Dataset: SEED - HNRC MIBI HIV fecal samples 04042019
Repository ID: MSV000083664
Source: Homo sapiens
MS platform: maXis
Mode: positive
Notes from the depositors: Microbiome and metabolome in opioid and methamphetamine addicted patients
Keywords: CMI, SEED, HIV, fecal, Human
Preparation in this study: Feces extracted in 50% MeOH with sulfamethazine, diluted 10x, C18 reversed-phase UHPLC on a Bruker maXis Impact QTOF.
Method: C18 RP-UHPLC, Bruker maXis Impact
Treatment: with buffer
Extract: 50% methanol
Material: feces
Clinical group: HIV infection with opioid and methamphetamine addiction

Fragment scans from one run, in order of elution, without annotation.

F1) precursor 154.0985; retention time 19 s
95.0620,100 135.0318,29 110.0366,23 83.0617,7 137.0718,7 152.0592,5 136.0359,5 112.0877,4 95.0862,3 68.0505,3

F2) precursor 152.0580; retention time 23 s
135.0316,100 110.0365,30 152.0579,23 136.0339,7 107.0365,6 134.0454,4 82.0405,3

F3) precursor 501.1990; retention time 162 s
501.1974,100 393.2115,42 307.0825,13 351.1079,10 394.2120,8 349.1822,7 129.1058,7 305.1566,7 261.1317,7 325.0958,6 413.1523,6 369.1157,6 457.1720,6 395.1364,4 375.2099,4 242.1499,4 243.1477,4 308.0884,3 120.0832,3 199.1046,3 175.0044,3 213.1560,3

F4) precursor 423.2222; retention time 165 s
423.2207,100 136.0778,12 129.1003,10 84.0825,10 265.1266,8 247.1061,7 110.0718,7 72.0823,6 167.0477,5

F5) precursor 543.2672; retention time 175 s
279.1348,100 110.0725,35 439.1573,22 280.1371,19 336.2029,19 70.0669,15 510.1934,12 195.0885,10 324.1324,10 440.1633,6 237.1362,5 393.2257,5 511.1985,5 337.2066,4 482.1987,4 171.1507,4 166.0612,3 72.0825,3 522.2656,3 302.1002,3

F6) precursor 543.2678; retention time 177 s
279.1355,100 110.0735,61 439.1566,28 70.0673,24 336.2043,22 195.0890,22 280.1368,17 510.1926,14 482.2021,11 324.1319,10 440.1596,9 199.1830,9 136.0778,8 220.1090,8 265.1286,7 306.1257,7 129.1026,6 182.0816,6 522.2740,6 538.2241,6 86.0976,5 155.0849,5

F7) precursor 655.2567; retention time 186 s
655.2568,100 635.2819,6 129.1013,3 622.0187,2 653.3334,2 136.0718,1 120.0802,1 636.2698,1 86.0980,1 169.1381,1 217.0870,1 187.1114,1 582.3121,1

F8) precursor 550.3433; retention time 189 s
481.2628,100 133.0875,54 89.0611,23 177.1130,19 482.2647,19 145.0866,12 533.3152,10 189.1143,7 136.0777,6 503.2389,6 101.0613,6 129.1022,5 195.1267,4 175.0991,4 70.0664,4 131.0846,4 86.0951,3 165.0558,3

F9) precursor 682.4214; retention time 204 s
133.0870,100 89.0614,43 177.1133,40 665.3947,19 613.3427,12 145.0862,9 189.1126,8 221.1379,7 666.4001,7 233.1395,6 277.1662,5 134.0909,5 87.0448,4 131.0720,4 175.0963,4 101.0627,4 171.1066,4 215.1265,3 129.1043,3

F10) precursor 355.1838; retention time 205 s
352.6775,100 349.1844,77 207.0575,62 129.1036,62 133.0878,59 273.1279,46 173.0790,41 121.0642,40

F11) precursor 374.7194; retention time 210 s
89.0611,100 129.1040,67 340.6831,66 133.0876,60 349.1840,53 233.0710,47 120.0844,46 340.1805,45 331.1713,42 337.1687,42 189.0448,39 199.0766,36 100.9940,36 72.0822,35 207.0582,34 305.1559,34 352.1762,31 198.0836,30 235.0952,30

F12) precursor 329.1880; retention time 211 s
89.0611,100 133.0868,40 177.1145,20

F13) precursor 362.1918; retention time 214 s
362.1901,100 89.0612,33 133.0863,26 177.1127,21 233.0729,7 359.6896,7 144.0783,5 360.1893,3 111.0431,3 131.0739,3 189.0427,3 234.0757,3 251.0832,3 331.1745,3 84.0811,3 261.1353,2 315.6634,2 221.1389,2 178.1146,2 217.1041,2 142.0652,2 277.0979,2

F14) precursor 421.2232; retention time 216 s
421.2229,100 393.2110,21 405.2103,18 349.1838,18 305.1590,17 418.2142,15 89.0617,15 418.7149,14 361.1826,14 261.1307,9 133.0871,9 419.2203,8 317.1588,8 217.1052,6 394.2144,5 350.1861,4 406.2142,4 233.0702,4 177.1129,4 173.0799,3 396.1973,3 273.1312,3

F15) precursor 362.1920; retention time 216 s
362.1898,100 89.0617,41 133.0863,22 144.0779,11 84.0832,10 120.0833,10 129.1050,9 110.0700,8 177.1195,8 201.1267,8

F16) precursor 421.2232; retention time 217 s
421.2229,100 393.2109,26 349.1857,21 305.1552,15 89.0616,15 418.2153,14 405.2066,13 418.7154,10 261.1322,10 133.0869,10 361.1829,10 419.2204,6 217.1025,6 273.1330,5 394.2159,5 233.0748,5 101.0619,5 384.7065,4 362.1867,4 317.1529,4 165.0524,3 277.0950,3

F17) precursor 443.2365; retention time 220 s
443.2352,100 349.1851,20 437.2367,18 393.2102,18 440.2285,16 305.1572,13 405.2106,12 361.1853,10 133.0875,9 89.0624,9 440.7277,8 261.1320,6 317.1609,6 217.1060,6 233.0778,5 394.2116,5 177.1143,4 101.0621,4 438.2341,4 418.7145,4 441.2335,3 362.1860,3

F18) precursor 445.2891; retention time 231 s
89.0615,100 133.0876,99 177.1132,56 144.0784,24 102.0684,18 73.0305,10 155.0990,10 221.1394,9 240.1128,8 124.0824,8 87.0456,8 134.0902,7 166.0900,7 131.0727,6 425.2253,5 218.0953,5 178.1178,5 90.0642,4 196.0848,4 80.0550,4 391.1929,4 199.0924,4

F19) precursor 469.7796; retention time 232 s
133.0873,100 89.0613,83 177.1134,57 144.0785,17 102.0690,17 221.1390,14 166.0905,11 344.1742,9 124.0815,8 134.0896,7 90.0643,7 73.0303,7 131.0719,6 87.0455,5 80.0564,5 265.1672,5 233.0695,4 175.0971,4 178.1156,4 199.0945,4 419.2311,3 375.1989,3

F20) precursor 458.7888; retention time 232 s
133.0872,100 89.0613,67 177.1130,36 102.0694,16 124.0823,12 221.1383,9 144.0787,8 80.0561,6 87.0454,6 73.0301,6 134.0915,5 131.0715,4 146.0946,4 155.0987,3 178.1163,3

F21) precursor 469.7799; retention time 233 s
133.0873,100 89.0612,82 177.1129,41 144.0784,20 344.1730,13 221.1387,10 87.0465,9 102.0690,9 166.0912,9 124.0820,8 134.0909,8 80.0555,7 345.1747,6 90.0643,5 188.1021,5 155.0998,5 131.0719,5 73.0296,4 277.0969,4 375.1954,3 391.1948,3 233.0714,3

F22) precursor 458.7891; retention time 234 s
89.0613,100 133.0873,87 177.1122,36 102.0683,12 124.0831,11 144.0767,10 414.2992,8 134.0893,7 80.0557,7 221.1393,7 155.0983,6 73.0303,6 110.0738,6 87.0454,6 86.0989,6 117.0909,5 131.0718,5 146.0944,4 111.0749,4 178.1180,3 305.1627,3 166.0896,3

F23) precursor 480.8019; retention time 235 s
133.0875,100 89.0613,85 177.1131,41 102.0687,18 124.0822,16 87.0460,10 73.0301,10 221.1389,9 80.0564,8 144.0783,8 155.0990,7 131.0703,7 146.0945,7 134.0900,6 178.1167,5 90.0649,4 479.2526,4 166.0909,4

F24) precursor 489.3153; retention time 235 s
133.0872,100 89.0612,70 177.1134,47 144.0780,24 221.1393,15 102.0689,11 124.0818,11 166.0917,10 87.0456,6 80.0559,5 134.0907,5 131.0710,5 188.1037,4 155.1007,4 178.1161,4 146.0946,3 73.0288,3

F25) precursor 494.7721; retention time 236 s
494.7720,100 133.0873,19 89.0612,15 177.1130,11 144.0785,7 221.1388,3 491.7668,3 134.0907,3 166.0924,2 492.2608,2 435.2191,2 479.2492,1 287.1489,1 267.1202,1 90.0648,1 87.0462,1

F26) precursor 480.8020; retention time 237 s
89.0613,100 133.0866,92 177.1133,37 102.0705,13 144.0794,13 87.0468,10 221.1391,9 124.0820,8 155.0988,7 146.0966,7 90.0652,5 117.0949,5 73.0294,5 86.0979,5 120.0824,4 134.0913,4 301.1007,4 80.0570,4 129.1051,4

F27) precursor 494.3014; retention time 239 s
133.0869,100 89.0613,82 177.1133,41 73.0305,33 124.0822,32 102.0697,24 80.0563,19 87.0463,17 134.0921,13 129.1046,13 267.1230,8 155.0997,7 146.0942,6 131.0707,6 84.0804,5 167.1003,4 151.0959,4 178.1129,4 249.1120,4 221.1395,4 205.0907,4 120.0848,4

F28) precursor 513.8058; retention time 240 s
133.0870,100 89.0611,80 102.0691,34 177.1126,27 124.0824,19 73.0307,14 80.0568,8 87.0462,8 144.0784,6 166.0909,5 155.0985,4 111.0747,4 146.0972,4 134.0903,3 131.0725,3 396.3262,3 175.1002,3

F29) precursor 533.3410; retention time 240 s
133.0869,100 89.0613,76 177.1130,58 144.0782,24 166.0910,19 221.1389,19 124.0820,11 102.0693,8 87.0458,8 188.1041,8 155.1005,7 134.0908,7 146.0944,5 131.0713,5 375.2013,4 178.1164,4 73.0310,4 265.1652,3 481.2628,3 199.0961,3

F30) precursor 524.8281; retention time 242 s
133.0872,100 89.0612,78 177.1135,33 124.0826,19 102.0684,14 87.0457,10 144.0786,10 221.1372,9 146.0941,8 166.0916,6 155.1002,6 80.0567,6 73.0308,4 287.1472,4 134.0895,4 129.1030,4 175.0968,4 131.0733,3 90.0656,3 135.1035,3

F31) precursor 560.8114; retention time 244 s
560.8118,100 133.0875,23 89.0611,15 177.1130,14 144.0782,11 166.0903,5 188.1048,3 557.8039,3 221.1402,3 129.1039,2 558.2991,2 131.0722,2 134.0921,2 73.0302,2 557.9649,2 558.6382,2 178.1163,2 87.0460,1 90.0645,1 124.0823,1 243.1216,1 479.2482,1

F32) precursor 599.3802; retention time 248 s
133.0870,100 346.1791,99 345.1750,82 596.3420,62 177.1132,50 89.0611,49 344.1722,48 347.1823,38 471.2616,34 144.0780,34 166.0905,19 597.3472,18 470.2593,17 472.2682,16 221.1407,12 188.1043,11 155.1002,11 343.1678,10 124.0808,9 102.0683,6 87.0455,6 469.2501,6

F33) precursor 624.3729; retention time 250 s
622.0287,100 540.0053,12 133.0873,5 477.9910,5 558.0158,4 177.1128,3

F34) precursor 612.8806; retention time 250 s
492.2471,100 202.0846,53 133.0871,42 315.1680,40 190.0849,36 367.1636,34 89.0619,34 595.3483,32 327.1688,30 470.2656,21 177.1126,21 508.2127,18 148.0746,16 345.1806,15 596.3506,13 383.1281,12 281.1625,12 493.2495,11 401.1374,10 313.1558,10 491.2358,10 366.1554,9

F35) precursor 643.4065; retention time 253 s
133.0873,100 89.0611,50 177.1121,46 144.0785,25 166.0895,15 221.1405,15 102.0682,14 199.1242,10 188.1038,9 131.0741,9 124.0823,8 87.0467,8 129.1053,8 640.3165,8 136.0793,7 178.1173,7 515.2372,7 641.3231,6 146.0947,6 516.2452,6 389.1480,6 610.3378,6

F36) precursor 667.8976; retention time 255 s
133.0876,100 177.1117,48 89.0611,33 144.0784,22 221.1375,21 155.1001,15 166.0920,11 622.0323,11 86.0994,10 124.0793,10 102.0697,10 188.1053,10 265.1647,8 254.1460,8 110.0719,8 344.1788,8 129.1050,7 370.2128,7 173.1307,7 131.0704,6 295.1360,6 480.2128,6

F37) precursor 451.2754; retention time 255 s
430.3320,100 431.3342,40 133.0885,19 128.0719,14 432.3398,9 89.0595,7 177.1130,6 449.2868,5 124.0821,4 273.2209,4 137.0629,4 129.1021,4

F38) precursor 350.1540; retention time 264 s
166.0881,100 180.0492,74 152.0524,31 198.0592,21 126.0916,12 106.0681,9 181.0529,8 148.0784,8 138.0912,4

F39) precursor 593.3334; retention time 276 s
466.2341,100 468.2500,86 593.3325,81 467.2385,54 344.1745,48 469.2527,29 591.3185,24 343.1652,22 301.1550,17 299.1402,11 329.1498,10 121.0669,10 465.2184,9 438.2054,9 165.0918,9 345.1802,8 470.2599,8 289.1552,7 394.2150,6 89.0621,5 133.0880,4 231.1107,4

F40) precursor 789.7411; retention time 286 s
606.2746,100 607.2777,26 98.0077,11 545.2602,10 448.2582,8 562.2802,8 608.2733,8 491.2690,7 86.0983,5 201.1275,5 129.1038,5 463.2675,4 446.2471,4 546.2610,3 449.2596,3 221.1152,3 120.0666,3

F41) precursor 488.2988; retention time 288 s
488.2962,100 413.2675,16 470.2858,15 84.0817,7 486.2621,7 345.1464,6 361.1728,6 346.1531,5

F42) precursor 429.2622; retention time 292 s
429.2614,100 427.2521,8 356.2693,6 133.1014,5 157.1019,5 209.1369,4

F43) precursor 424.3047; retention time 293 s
353.2481,100 335.2380,57 271.1696,30 371.2581,28 354.2537,27 245.1542,24 372.2618,17 336.2378,16 243.1378,14 235.1502,14 297.1880,13 317.2267,12 159.1197,11 225.1585,11 253.1575,9 369.2452,9 285.1823,9 279.1776,9 307.2406,9 185.1381,9 389.2686,8 211.1471,7

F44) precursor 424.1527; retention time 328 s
424.1501,100 144.0543,13 183.0910,11 214.0743,9 253.1116,5 186.0750,5 208.0580,4 198.1002,4 220.0885,3 211.0865,3 236.0784,3

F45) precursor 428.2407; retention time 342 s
136.9228,100 341.1319,65 154.9342,63 305.1104,48 323.1199,47 172.9447,41 359.1428,23 190.9543,18 342.1321,9 324.1273,7 377.1535,6 343.1296,6 138.9198,5 428.2399,5 261.1785,5 360.1487,5 306.1106,5 156.9300,4 208.9666,4 307.1024,4 135.0807,4 243.1619,3

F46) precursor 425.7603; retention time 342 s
136.9228,100 341.1312,69 154.9325,50 323.1209,44 305.1103,42 172.9451,34 190.9546,25 359.1397,15 324.1230,6 208.9619,6 261.1731,5 243.1641,4 342.1351,4 377.1516,4

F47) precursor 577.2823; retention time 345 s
311.1277,100 142.9396,25 312.1309,14 313.1275,6 329.1390,4

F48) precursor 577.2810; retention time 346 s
311.1275,100 142.9394,25 312.1309,11 313.1243,7 329.1370,4

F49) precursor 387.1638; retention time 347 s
136.9227,100 154.9332,67 172.9434,38 341.1320,30 323.1213,28 190.9542,21 305.1107,21 359.1427,6 138.9181,5 156.9294,5 342.1360,5 290.8462,4 243.1643,4 308.8583,4 208.9650,3 324.1246,3 192.8821,3 344.8768,3

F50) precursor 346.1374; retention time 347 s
136.9226,100 154.9337,52 172.9443,26 190.9553,14 138.9200,8 323.1208,6 305.1115,6 341.1315,6 243.1650,5

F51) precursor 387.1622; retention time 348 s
136.9228,100 154.9333,67 172.9439,43 341.1316,29 323.1215,21 190.9546,15 305.1118,14 138.9187,9 359.1439,6 208.9653,5 156.9300,3 261.1775,3 306.1124,3 342.1370,3

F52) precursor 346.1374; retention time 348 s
136.9230,100 154.9334,76 172.9435,38 190.9547,21 341.1321,11 243.1642,8 323.1229,7 305.1108,6 138.9188,5 156.9335,4 261.1740,4

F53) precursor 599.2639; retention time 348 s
311.1270,100 312.1287,19 142.9397,17 313.1271,10 599.2697,7 259.2061,6 133.0877,5 89.0605,4 329.1374,4

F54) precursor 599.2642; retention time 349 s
311.1272,100 142.9399,21 312.1305,15 313.1256,12 599.2645,8 329.1390,5 259.2048,4 133.0883,4

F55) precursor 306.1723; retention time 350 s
136.9226,100 154.9334,58 172.9439,30 261.1682,7 190.9556,7 156.9315,6 259.1627,5

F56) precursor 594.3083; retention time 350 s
311.1275,100 142.9404,15 312.1328,11 329.1395,4 313.1235,4

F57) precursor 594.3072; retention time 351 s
311.1275,100 142.9396,16 312.1298,13 329.1370,4 313.1243,4 544.3224,4

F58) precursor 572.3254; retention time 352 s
311.1282,100 289.1454,53 120.9578,31 522.3077,31 142.9394,27 522.8122,22 290.1468,8 133.0863,6 323.1248,5 341.1249,4 329.1372,4 122.9638,3 291.1423,3

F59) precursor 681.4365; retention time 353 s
415.2824,100 416.2863,28 433.2935,17 434.2964,5 417.2897,4 357.2776,4

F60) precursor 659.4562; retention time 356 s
357.2798,100 358.2831,27 254.2128,11 339.2705,8 215.1806,5 221.1550,4 321.2585,4 247.1708,4 195.1389,4 275.2007,3 243.2128,3 359.2872,3 163.1498,3 175.1489,3 229.1963,3

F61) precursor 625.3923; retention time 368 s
622.0286,100 625.3929,62 623.0308,26 540.0068,13 477.9898,5 558.0171,4 393.9711,3

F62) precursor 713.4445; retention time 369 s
713.4446,100 133.0875,1

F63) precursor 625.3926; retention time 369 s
625.3922,100 622.0282,66 623.0314,17 540.0072,9 558.0152,3 477.9899,3 475.9952,2 393.9713,2 541.0081,2 455.9895,2
